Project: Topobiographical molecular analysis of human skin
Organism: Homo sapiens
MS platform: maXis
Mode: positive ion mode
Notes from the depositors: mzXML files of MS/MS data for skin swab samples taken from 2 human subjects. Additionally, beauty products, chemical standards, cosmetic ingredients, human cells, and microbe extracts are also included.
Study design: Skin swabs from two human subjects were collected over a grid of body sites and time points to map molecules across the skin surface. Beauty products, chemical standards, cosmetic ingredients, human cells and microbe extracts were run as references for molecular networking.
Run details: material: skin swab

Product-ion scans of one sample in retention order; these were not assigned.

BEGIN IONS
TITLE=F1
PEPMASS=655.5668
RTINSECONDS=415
129.0546 17
133.0873 42
159.1374 16
173.1523 62
177.1128 16
183.2115 16
221.1427 23
227.1960 17
230.2721 17
231.1942 20
236.1072 15
251.1910 21
337.1049 100
338.1064 68
339.1078 18
340.1091 16
365.1396 38
366.1405 19
420.9687 16
510.6579 16
641.4834 40
642.4834 18
END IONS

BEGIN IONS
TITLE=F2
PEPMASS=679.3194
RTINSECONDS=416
95.0858 3
337.1046 47
338.1069 9
365.1348 100
366.1398 22
677.4783 20
END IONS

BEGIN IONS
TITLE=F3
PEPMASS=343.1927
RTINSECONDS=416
105.0320 44
105.0570 7
106.0360 13
163.0757 100
164.0764 14
177.0533 7
225.0583 6
240.2309 6
301.1451 4
301.9190 6
302.2058 5
325.3076 6
END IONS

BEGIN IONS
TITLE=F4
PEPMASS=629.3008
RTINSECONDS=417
261.1073 73
283.1172 48
283.2577 46
296.2731 42
311.2480 42
327.0778 44
337.1049 100
376.1968 52
408.3134 56
457.1760 48
494.7797 42
524.6303 44
527.8091 46
531.4008 46
541.1616 46
569.4241 42
570.7106 42
573.3687 44
595.3848 46
596.4672 48
597.8615 46
626.5189 44
END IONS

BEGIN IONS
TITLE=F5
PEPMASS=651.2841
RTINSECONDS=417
311.2536 3
337.1037 100
338.1080 24
339.1060 7
365.1328 4
648.4279 12
END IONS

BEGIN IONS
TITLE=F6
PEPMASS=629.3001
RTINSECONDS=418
105.0345 100
156.1018 75
163.0761 56
164.0831 75
217.8747 66
222.1210 72
256.0478 59
262.1538 59
262.9301 63
265.1722 81
316.8537 63
325.8456 78
327.0526 59
327.2036 66
337.1028 88
348.9034 78
365.1522 63
472.2619 63
565.2141 59
568.5703 66
611.4672 63
622.3554 66
END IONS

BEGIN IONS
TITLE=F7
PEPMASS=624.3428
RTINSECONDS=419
105.0324 29
126.9940 7
162.8756 6
163.0755 100
164.0782 12
187.1454 8
221.1163 23
269.2444 7
296.1841 7
296.2286 7
298.1651 6
337.1023 15
365.1404 14
369.1308 17
427.1748 7
447.4045 7
480.5634 7
543.2771 8
582.8622 9
620.4247 8
621.3866 7
621.4464 8
END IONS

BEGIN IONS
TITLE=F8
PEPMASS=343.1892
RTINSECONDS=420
105.0339 51
106.0372 8
123.0416 8
143.0879 6
145.1285 7
149.0248 7
163.0747 100
164.0780 19
217.0830 12
293.2181 7
309.2034 6
312.0343 6
341.2625 5
END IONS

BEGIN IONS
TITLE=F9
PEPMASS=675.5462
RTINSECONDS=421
163.0730 7
337.1054 54
338.1093 7
365.1365 100
366.1393 12
672.4956 4
END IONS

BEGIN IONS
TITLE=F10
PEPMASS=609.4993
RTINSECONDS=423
105.0349 26
117.0936 26
124.0847 31
133.0884 37
141.1657 23
163.0730 37
163.1142 28
177.1107 23
181.1293 28
239.1535 26
337.0989 27
365.1352 46
395.3704 34
397.8555 30
427.1766 32
529.7383 24
589.4375 24
595.3702 24
600.9203 100
601.4244 35
602.0884 26
603.4015 50
END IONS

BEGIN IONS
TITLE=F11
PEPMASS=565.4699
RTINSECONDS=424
113.0596 18
133.0842 50
144.0862 18
177.1149 20
235.1794 18
251.1688 18
261.1151 22
317.7038 18
327.7566 22
337.1100 25
354.8670 18
441.6827 19
450.2730 21
454.8833 20
463.1896 27
510.5005 18
556.8950 82
557.3968 100
557.6652 21
557.9008 23
559.3746 30
563.8963 19
END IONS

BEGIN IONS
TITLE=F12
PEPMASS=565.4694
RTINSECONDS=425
117.0968 15
133.0871 35
177.1113 27
238.0664 14
251.1228 21
285.7427 15
327.7646 14
329.3038 18
333.1791 16
337.1046 18
338.2207 13
458.7931 13
482.2038 13
507.9926 13
545.7873 12
556.8978 100
557.4024 27
557.9037 21
558.9501 12
559.3765 62
559.8759 13
560.3741 24
END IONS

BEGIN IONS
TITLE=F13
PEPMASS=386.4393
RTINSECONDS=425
112.9920 14
162.0926 12
218.8914 13
227.1331 12
230.8033 13
237.9683 14
266.1640 13
305.2827 11
324.3562 13
367.1817 14
368.3878 100
369.3961 49
370.3919 13
371.2350 16
371.3921 13
381.1917 17
381.6732 11
END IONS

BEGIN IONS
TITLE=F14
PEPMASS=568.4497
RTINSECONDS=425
102.0656 25
177.1126 36
225.1151 20
254.1426 22
284.2692 20
298.1721 20
428.2733 23
458.7873 21
459.2896 21
525.2849 27
547.8096 21
556.8973 73
557.3984 41
557.8896 34
557.9399 21
559.3815 43
559.4390 23
559.8651 33
565.4125 100
565.9180 100
566.4123 58
566.9199 53
END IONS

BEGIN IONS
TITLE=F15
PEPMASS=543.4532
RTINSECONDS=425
133.0837 23
177.1069 17
226.1035 18
231.0602 19
242.2474 17
254.1426 18
265.1554 19
274.1636 18
295.6952 26
329.3110 24
333.1537 18
337.1047 39
350.2716 17
352.2539 17
370.0537 24
428.2568 20
439.2544 17
510.0065 17
527.3505 21
534.8792 100
535.3918 90
535.8856 62
END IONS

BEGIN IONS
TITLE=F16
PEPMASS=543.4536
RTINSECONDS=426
111.0728 14
133.0841 30
166.0833 11
177.1159 24
221.1370 18
267.1380 11
330.2281 11
336.8217 14
337.1002 37
377.2102 18
436.7743 16
463.2582 12
503.2270 12
510.0259 14
526.8796 12
534.8840 100
535.0140 17
535.3876 56
535.8903 49
536.3907 19
537.3591 47
537.8597 40
END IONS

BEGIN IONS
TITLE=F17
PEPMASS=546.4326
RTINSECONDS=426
102.0687 15
103.9716 18
133.0845 32
134.0875 17
177.1103 21
327.7578 29
337.1049 80
338.1135 36
383.7463 15
408.8038 15
464.0373 15
527.7682 16
534.8873 66
535.3863 74
535.8830 30
537.3639 37
537.8628 24
538.3579 23
543.3991 100
543.9016 78
544.4022 36
544.8884 26
END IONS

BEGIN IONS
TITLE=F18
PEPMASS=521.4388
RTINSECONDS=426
95.0529 12
113.1357 11
117.0947 18
133.0863 16
199.1217 11
221.1376 10
233.0743 17
254.1380 12
330.2244 10
337.1010 13
415.2609 12
415.8202 19
416.2500 11
427.3028 17
493.3348 12
494.3510 11
504.8696 11
507.5076 20
512.8711 100
513.3661 35
515.3467 35
515.8527 19
END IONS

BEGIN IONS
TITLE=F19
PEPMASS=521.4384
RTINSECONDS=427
133.0850 19
177.0903 11
177.1130 12
183.1337 6
221.1364 12
252.1750 12
285.2797 6
315.2563 8
329.3076 8
333.1875 7
336.7852 7
338.1073 9
360.9641 7
377.2156 12
407.7633 7
512.8703 100
513.3718 74
513.8777 38
515.3491 44
515.8493 20
516.3597 7
516.8511 8
END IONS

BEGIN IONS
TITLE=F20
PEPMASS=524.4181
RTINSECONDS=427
133.0870 20
229.1330 12
243.1537 13
285.2858 14
331.2440 10
349.7657 11
414.7607 11
417.7294 18
512.8671 87
513.3738 33
513.8765 21
515.1334 11
515.3481 28
515.8495 25
517.3514 11
521.2227 13
521.3864 100
521.8885 79
522.0424 11
522.2146 17
522.3862 29
522.8776 14
END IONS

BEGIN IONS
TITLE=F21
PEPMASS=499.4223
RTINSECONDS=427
102.0687 14
131.0680 12
133.0880 12
251.0460 11
285.2791 17
320.1715 12
327.7542 11
331.1789 15
333.1891 16
349.7758 11
384.2352 13
392.7493 12
395.2307 25
482.3462 16
482.8469 12
490.8585 100
491.2438 11
491.3578 66
491.8579 17
493.3353 61
493.8387 30
494.3359 27
END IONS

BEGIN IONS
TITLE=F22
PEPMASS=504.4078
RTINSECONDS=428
133.0854 9
155.1048 7
188.1068 7
199.1221 10
222.1478 7
232.1272 7
254.1489 7
285.2890 7
286.2125 7
377.2138 7
395.2279 9
406.2431 8
421.2542 7
435.2093 8
487.5273 7
493.3382 32
493.8404 13
501.3184 10
501.3702 9
501.8486 100
502.3508 36
502.8493 17
END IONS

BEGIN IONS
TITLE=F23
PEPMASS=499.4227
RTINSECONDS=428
102.0686 10
133.0845 22
177.1118 11
208.1344 8
221.1343 8
232.1341 8
241.1469 8
265.1804 8
296.1909 8
299.1786 9
384.2383 13
392.7496 20
395.2251 13
415.8239 9
457.3129 13
490.8570 100
491.3588 71
491.8592 18
492.3569 11
493.3356 80
493.8383 45
494.3465 15
END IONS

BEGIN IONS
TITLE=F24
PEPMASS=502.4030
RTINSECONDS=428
133.0831 19
177.1061 14
177.1246 11
221.1357 20
285.2789 14
295.6840 11
321.1789 11
337.0938 14
392.7459 18
395.2581 13
403.2014 15
482.3498 15
482.8411 15
490.8591 78
491.3570 73
491.8553 20
492.3854 12
493.3359 56
493.8396 49
499.3729 100
499.8702 71
500.3750 14
END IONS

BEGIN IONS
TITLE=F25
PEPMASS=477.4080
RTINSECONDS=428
102.0686 9
124.0825 7
175.1010 8
178.1156 7
185.1327 9
207.0516 9
210.1153 8
232.1313 13
265.1981 8
276.1553 12
362.2236 12
371.2353 15
373.2078 11
413.2607 8
449.3115 7
468.8453 100
469.3442 39
469.8458 30
470.3502 13
471.3227 38
471.8231 32
472.3267 7
END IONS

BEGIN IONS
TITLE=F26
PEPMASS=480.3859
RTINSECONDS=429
133.0877 12
177.1083 12
207.0287 8
232.1371 11
266.1671 9
289.1707 9
329.3055 11
333.1954 14
362.2265 9
373.2185 20
459.2891 12
462.8557 8
468.8449 59
469.3451 51
469.8465 18
470.3367 14
471.3224 100
471.8264 29
472.3124 14
477.3606 28
477.8612 34
478.3640 11
END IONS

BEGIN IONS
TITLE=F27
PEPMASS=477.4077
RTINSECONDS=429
133.0837 22
177.1170 8
230.1635 7
243.1519 9
285.2835 7
286.2804 7
309.1890 12
362.2245 14
370.7363 11
371.2295 8
371.7332 9
373.2068 9
375.1950 7
460.3333 14
460.8386 8
468.8457 100
469.3449 64
469.8476 32
470.3510 8
471.3204 53
471.8257 25
472.3219 13
END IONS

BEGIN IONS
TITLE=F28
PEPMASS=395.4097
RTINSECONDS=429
105.0672 48
107.0862 31
119.0821 36
125.1279 36
130.0776 49
131.0824 56
141.1138 40
142.0789 32
145.1016 65
146.1042 32
147.1176 51
157.1052 36
159.1179 100
165.1648 32
178.0468 33
213.1641 37
229.1933 31
248.2409 36
275.2675 47
300.2701 32
327.2038 32
377.3102 36
END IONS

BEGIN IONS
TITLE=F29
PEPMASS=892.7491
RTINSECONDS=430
117.0948 23
133.0879 24
177.1091 27
245.1247 22
309.1900 27
329.3023 44
337.1021 27
338.1296 24
351.1916 23
354.1487 23
364.2317 23
372.8498 23
373.3260 26
407.2981 23
418.7935 23
523.9435 28
582.1817 26
586.3868 33
875.6309 100
876.6362 92
877.3482 31
889.5867 24
END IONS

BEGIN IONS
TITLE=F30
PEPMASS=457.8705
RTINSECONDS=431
90.0631 8
117.0927 9
133.0857 18
196.0895 9
285.2784 12
287.1798 11
295.6852 9
335.8157 9
340.7003 9
349.2345 9
351.2020 20
371.7948 10
421.3589 11
439.3229 10
446.8309 63
447.3372 59
447.8338 12
449.3098 100
450.3187 17
450.8149 9
455.3468 28
455.8430 26
END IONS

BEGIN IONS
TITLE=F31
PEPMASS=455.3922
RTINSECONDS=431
133.0841 10
134.0899 18
141.1152 15
147.1211 10
243.1427 10
254.1429 10
263.1401 10
265.1642 10
285.2816 16
287.1734 12
295.6852 11
340.2105 28
340.7166 18
377.2275 12
444.5459 10
446.8357 100
447.3361 55
447.8356 31
448.3288 17
449.3104 58
449.8117 18
450.3131 19
END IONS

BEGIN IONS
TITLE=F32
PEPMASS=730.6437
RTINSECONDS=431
105.0347 42
115.1135 65
117.0927 40
131.0818 35
173.1529 95
175.1355 37
191.0662 37
220.0373 39
231.1954 44
233.1761 44
251.0777 37
258.0148 40
285.9144 35
309.2281 47
337.0775 37
378.2438 35
405.3464 35
434.0846 39
511.3010 37
649.4127 39
713.5458 100
714.5401 53
END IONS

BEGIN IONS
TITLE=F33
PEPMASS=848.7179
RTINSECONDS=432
127.1442 13
131.0726 14
133.0869 47
161.0968 13
177.1089 23
184.0740 16
212.1348 13
241.2522 43
309.1894 18
329.3111 15
337.1083 19
397.2519 25
419.3508 14
440.2801 14
541.0693 13
808.0119 13
825.9014 13
831.5986 100
831.7282 17
832.6091 37
833.6158 24
833.6846 13
END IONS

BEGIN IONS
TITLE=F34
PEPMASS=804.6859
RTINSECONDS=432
134.0873 33
161.1221 27
175.0985 29
197.2381 26
223.0972 26
235.1185 32
237.1410 26
265.1951 27
329.3078 41
355.2343 28
405.2381 24
435.3629 24
441.2527 27
441.3362 24
445.8376 27
453.7775 27
504.2445 29
563.2830 30
611.4821 28
787.5724 100
788.5907 72
789.5714 41
END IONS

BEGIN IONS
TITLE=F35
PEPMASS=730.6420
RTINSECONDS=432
115.1114 90
117.0933 52
173.1554 95
175.1327 60
221.1386 52
231.1992 100
249.2003 57
261.1135 90
289.2410 52
290.2518 60
307.2522 48
360.0243 50
365.1389 50
369.1885 57
399.3919 55
422.3119 50
465.4390 52
485.2737 52
549.3698 50
619.7596 69
683.4432 64
713.5303 52
END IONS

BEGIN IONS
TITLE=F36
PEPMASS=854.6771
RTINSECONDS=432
194.1205 84
213.1234 76
268.7816 80
290.8842 76
359.2401 80
365.1427 80
386.4775 100
423.3012 76
601.1672 80
847.5536 92
851.6439 80
END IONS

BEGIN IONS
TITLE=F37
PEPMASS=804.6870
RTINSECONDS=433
111.1189 15
125.0990 14
125.1324 13
133.0851 18
177.1107 34
221.1339 26
265.1682 21
285.2802 20
289.1101 15
291.2030 13
293.2014 13
308.2672 15
329.3052 19
333.1502 14
343.3407 13
353.2227 21
397.2501 15
547.4062 14
787.5747 100
788.5899 65
789.5784 14
801.5198 13
END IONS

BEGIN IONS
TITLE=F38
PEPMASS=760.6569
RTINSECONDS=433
97.9689 12
119.0867 13
133.0849 32
160.1041 14
197.2286 13
221.1376 14
224.1556 13
250.1334 12
252.1467 13
263.9888 13
285.2821 17
298.2786 12
329.3008 30
362.7342 12
397.2489 21
429.2038 12
444.1139 13
741.7369 12
743.5508 100
744.5582 25
745.5499 14
758.1523 18
END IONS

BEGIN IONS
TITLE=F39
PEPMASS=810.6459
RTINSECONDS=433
181.0572 70
193.0499 81
265.1725 89
307.2766 93
322.8274 78
355.2193 85
463.3396 78
470.3114 74
473.2696 74
489.0168 74
517.6818 81
568.8031 74
576.8782 100
689.0264 81
698.1108 78
743.4219 85
745.2987 89
779.4471 96
795.1393 78
801.5490 96
806.6140 100
807.6144 85
END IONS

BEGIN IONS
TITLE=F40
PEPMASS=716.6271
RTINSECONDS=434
117.0857 28
133.0970 26
177.1104 56
219.1237 24
221.1420 40
239.1474 24
253.1515 25
285.2776 25
301.2526 23
304.8139 28
309.1803 34
310.2109 26
329.2905 51
433.2372 23
485.2909 24
505.4173 25
510.4556 25
568.4567 23
655.4501 31
699.5252 100
700.5327 66
701.5342 40
END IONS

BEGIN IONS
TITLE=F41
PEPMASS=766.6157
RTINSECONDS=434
142.1643 68
287.1492 59
315.1186 59
335.2217 65
337.1046 62
365.1282 43
419.2407 51
449.2990 89
479.0959 54
479.6705 73
531.2313 59
751.4497 59
762.5889 100
763.5768 76
END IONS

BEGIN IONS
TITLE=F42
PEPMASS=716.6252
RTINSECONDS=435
133.0845 20
141.1704 9
161.1142 7
177.1128 27
221.1385 22
283.1740 11
285.2774 27
309.1904 15
329.3052 16
330.3096 8
337.1062 10
353.2202 10
398.2439 9
415.2470 10
439.2374 7
479.3980 9
503.3042 11
504.3021 7
549.4532 7
699.5259 100
700.5266 69
701.5212 16
END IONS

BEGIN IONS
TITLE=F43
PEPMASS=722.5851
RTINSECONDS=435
124.9922 56
148.0750 51
163.0735 67
247.2143 69
303.2088 59
329.3000 54
339.2121 54
365.1391 67
369.2531 49
382.1314 56
383.2593 64
437.1814 49
450.9988 51
499.8250 64
545.5594 54
579.1865 54
718.5668 100
719.5587 87
720.0167 54
720.5327 56
720.5801 74
720.9705 56
END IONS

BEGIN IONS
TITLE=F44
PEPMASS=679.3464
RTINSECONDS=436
337.1047 53
338.1084 13
365.1354 100
366.1403 30
367.1420 3
675.5429 3
677.3989 3
677.4802 71
END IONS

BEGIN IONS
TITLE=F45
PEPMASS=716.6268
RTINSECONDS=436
89.0601 25
105.0325 23
133.0849 45
175.1247 29
177.1161 25
188.2404 23
233.1804 24
241.2488 24
254.1489 24
265.1662 59
285.2758 29
377.2309 24
387.2242 29
393.8602 27
396.4252 25
492.7960 26
503.3107 37
547.9397 26
699.5222 100
700.5234 69
701.5297 43
705.2042 27
END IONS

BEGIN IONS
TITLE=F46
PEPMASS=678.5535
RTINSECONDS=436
175.1299 3
309.3675 3
329.3065 3
337.1044 61
338.1074 12
339.1169 5
365.1351 100
366.1395 26
658.5109 4
674.5215 4
675.5332 4
END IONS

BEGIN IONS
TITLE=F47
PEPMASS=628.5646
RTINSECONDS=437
117.0934 5
133.0867 32
162.1154 5
177.1129 29
221.1382 12
222.1419 6
265.1649 5
285.2753 26
286.2871 8
309.1997 6
329.3061 21
330.3116 9
353.2159 5
371.2292 5
373.3317 6
415.2556 18
523.4180 7
567.4440 5
594.4491 5
611.4717 100
612.4753 40
613.4745 6
END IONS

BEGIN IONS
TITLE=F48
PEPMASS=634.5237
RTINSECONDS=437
105.0386 65
124.9678 65
155.1792 76
167.1149 71
321.1065 38
323.1704 56
337.1043 71
348.0834 71
363.0788 68
365.1323 71
439.6670 65
500.4879 65
548.2472 74
570.8010 74
614.4770 100
617.8159 56
630.5010 65
631.5074 88
632.5201 74
632.8902 74
END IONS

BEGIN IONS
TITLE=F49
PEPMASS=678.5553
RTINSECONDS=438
337.1041 51
338.1086 10
339.1098 3
365.1356 100
366.1381 28
END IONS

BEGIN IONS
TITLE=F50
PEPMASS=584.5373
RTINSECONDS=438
117.0926 17
125.1323 10
133.0856 14
161.1144 8
177.1105 18
221.1385 10
233.1714 10
254.1363 9
265.1643 15
283.1741 15
285.2826 13
286.3043 9
298.2133 10
330.3099 12
337.1065 12
371.2273 25
372.2272 10
436.3798 9
516.7141 10
567.4438 100
568.4523 44
571.2571 9
END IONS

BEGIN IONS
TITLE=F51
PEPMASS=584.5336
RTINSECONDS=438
117.0913 4
133.0853 27
177.1125 24
178.1168 4
221.1402 7
222.1431 4
239.1492 4
265.1636 6
285.2766 13
286.2804 9
309.1873 6
327.2049 5
329.3047 16
330.3054 5
338.1135 4
353.2178 6
371.2278 16
372.2308 4
479.3959 5
567.4445 100
568.4521 25
569.4526 8
END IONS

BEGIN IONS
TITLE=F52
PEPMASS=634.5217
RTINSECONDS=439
230.1666 74
253.0916 74
277.1378 81
308.2009 74
323.1501 93
337.0991 100
349.1267 74
354.0924 74
365.1317 52
466.8213 70
485.8039 89
506.9941 74
598.2559 85
631.4872 52
END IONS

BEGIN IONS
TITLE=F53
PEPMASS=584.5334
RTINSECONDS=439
127.1468 4
133.0862 20
137.1344 4
141.1635 4
177.1112 14
197.2281 12
198.2278 4
207.0747 4
221.1368 9
241.2511 6
265.1679 9
267.1511 4
285.2779 19
286.2770 5
327.2093 7
329.2999 7
371.2280 14
479.4011 6
523.4202 5
567.4469 100
568.4483 28
569.4519 10
END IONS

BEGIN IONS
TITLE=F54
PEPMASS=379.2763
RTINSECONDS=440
77.1125 6
104.0455 4
105.0316 9
113.9854 4
135.0886 5
149.0590 4
151.0512 7
176.0666 5
178.0734 5
203.0771 10
204.0818 12
232.0768 28
233.0795 7
242.0495 4
250.0860 100
251.0872 26
294.8890 6
299.1594 4
317.1585 7
337.0952 4
337.1722 4
377.1864 5
END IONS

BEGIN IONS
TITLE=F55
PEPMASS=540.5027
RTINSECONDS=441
133.0857 21
177.1126 11
178.1148 4
198.2306 4
221.1373 11
222.1425 4
239.1523 4
241.2507 4
265.1620 4
283.1743 3
285.2758 19
286.2832 6
309.1837 6
327.2015 16
328.2055 5
329.3033 10
330.3050 3
435.3681 4
479.3908 5
523.4211 100
524.4237 27
525.4290 10
END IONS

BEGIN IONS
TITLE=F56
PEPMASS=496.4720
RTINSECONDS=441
117.0921 5
133.0857 21
163.0762 7
177.1122 18
178.1211 5
197.2269 7
221.1358 5
222.1387 5
241.2543 6
283.1757 30
284.1788 9
285.2796 17
286.2843 8
293.2149 5
329.3065 10
381.1452 6
391.3391 7
411.8041 5
419.2246 5
479.3933 100
480.3956 46
481.3991 7
END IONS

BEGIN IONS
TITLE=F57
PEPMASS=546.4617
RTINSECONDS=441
107.0841 30
137.1460 36
142.1210 52
145.0999 30
169.1981 33
191.0359 30
221.1385 33
233.0790 31
325.1750 34
331.2079 31
337.1101 100
338.1132 47
339.0915 31
475.0922 30
488.8848 30
544.3531 33
END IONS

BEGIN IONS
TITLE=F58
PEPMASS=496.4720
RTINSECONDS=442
133.0856 12
177.1123 14
178.1197 5
186.8627 3
197.2262 9
221.1376 12
265.1674 7
283.1757 33
285.2782 25
329.3040 6
330.3068 4
479.3947 100
480.3961 18
481.4054 7
END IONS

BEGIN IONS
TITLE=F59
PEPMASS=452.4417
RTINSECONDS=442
76.9449 4
107.9664 4
125.0900 4
133.0847 26
141.1138 5
151.0925 4
155.1766 4
177.1080 10
197.2218 6
221.1463 5
239.1496 23
241.2551 5
283.1540 4
285.2745 7
286.2773 7
329.3032 6
347.3145 8
348.3252 4
435.3682 100
436.3729 27
437.3604 5
438.3838 8
END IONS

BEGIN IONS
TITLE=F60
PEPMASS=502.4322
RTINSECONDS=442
105.0325 100
142.1145 64
163.1498 70
207.0231 64
218.0127 76
287.2907 67
322.6880 73
365.1378 58
377.2001 58
385.1930 45
396.1403 64
463.2923 64
482.3522 67
END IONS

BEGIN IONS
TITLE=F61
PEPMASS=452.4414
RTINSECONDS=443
119.0932 3
133.0857 22
177.1144 5
178.1343 3
221.1352 3
239.1492 41
240.1540 4
285.2795 7
286.2803 5
329.3029 7
347.3144 6
391.3462 4
414.3790 4
435.3677 100
436.3678 24
437.3637 3
END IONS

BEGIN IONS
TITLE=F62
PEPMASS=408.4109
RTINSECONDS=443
133.0877 15
134.0923 5
152.0963 5
177.1131 12
195.1223 68
195.1466 6
196.1276 8
203.1877 5
207.0317 5
237.1684 6
251.0473 6
257.2550 5
313.1769 6
360.0506 5
362.9499 8
364.9184 5
365.1387 8
366.1310 6
391.2330 6
391.3431 100
392.3437 30
393.3493 8
END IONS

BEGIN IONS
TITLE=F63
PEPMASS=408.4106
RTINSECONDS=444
109.0994 11
125.1301 9
133.0861 26
147.0992 9
151.0969 10
177.1129 11
195.1239 48
209.1396 9
210.1471 9
224.0721 9
241.2519 9
285.2753 17
314.0606 8
324.1074 11
365.1310 10
375.2449 8
387.3533 9
391.3407 100
392.3446 18
393.3494 11
394.0260 8
406.2671 8
END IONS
